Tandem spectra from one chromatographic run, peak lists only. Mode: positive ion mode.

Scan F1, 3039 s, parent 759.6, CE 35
250.9 6
258.0 9
261.3 4
347.4 5
422.5 5
443.6 5
478.4 75
479.3 14
480.2 6
481.3 17
496.3 100
497.5 8
502.1 62
503.2 38
520.5 20
538.1 6
575.5 33
576.4 11
681.3 11
741.3 11
743.9 13

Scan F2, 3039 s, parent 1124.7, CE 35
995.8 6
1066.6 100
1096.6 5
1106.6 25

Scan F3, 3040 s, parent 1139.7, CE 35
1010.4 5
1081.5 100
1121.5 38

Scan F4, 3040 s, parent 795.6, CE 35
279.0 7
318.3 5
335.4 4
336.3 6
337.4 12
488.8 5
499.1 6
500.2 6
504.7 9
517.4 11
519.4 14
553.9 8
559.3 8
598.2 10
615.6 37
616.4 100
669.4 5
690.5 9
736.9 6
738.0 6
771.8 5
776.8 11

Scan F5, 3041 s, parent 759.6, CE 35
315.0 5
387.2 11
478.3 19
479.5 21
480.4 13
491.3 12
496.5 86
497.3 14
502.2 100
503.3 51
504.5 7
520.7 6
533.1 6
575.4 6
576.5 17
679.8 9

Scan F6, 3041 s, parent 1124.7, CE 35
995.6 8
1038.6 4
1065.7 19
1066.6 100
1096.6 5
1105.8 4
1106.6 25

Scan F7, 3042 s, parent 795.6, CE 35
291.2 12
335.3 5
476.4 7
495.4 7
499.3 6
504.3 5
517.4 13
518.4 4
519.3 17
520.6 4
548.4 12
554.3 9
598.5 17
615.3 31
616.5 100
657.3 4
737.9 5
749.5 6
760.4 23
776.5 4
779.0 8
782.9 8

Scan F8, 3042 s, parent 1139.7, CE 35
1010.4 5
1081.5 100
1121.6 40

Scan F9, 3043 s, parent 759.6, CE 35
235.3 12
323.0 32
346.0 22
378.4 19
403.0 24
460.3 20
478.1 92
479.1 17
496.3 77
497.4 23
502.2 100
503.2 91
504.6 15
520.3 9
521.4 18
553.3 31
575.2 32
576.6 38
630.9 42
657.6 14
659.6 26
739.4 9

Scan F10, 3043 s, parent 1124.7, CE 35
995.4 6
1066.5 100
1106.6 23

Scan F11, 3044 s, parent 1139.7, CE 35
1081.6 100
1121.6 39

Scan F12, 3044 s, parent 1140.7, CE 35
1082.5 100
1122.5 39

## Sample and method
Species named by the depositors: Spinacia oleracea
Acquired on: LTQ-FT (Thermo Fisher Scientific)
This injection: tissue: leaf; organism: Spinacia oleracea; cultivar: Kanaji
Dataset: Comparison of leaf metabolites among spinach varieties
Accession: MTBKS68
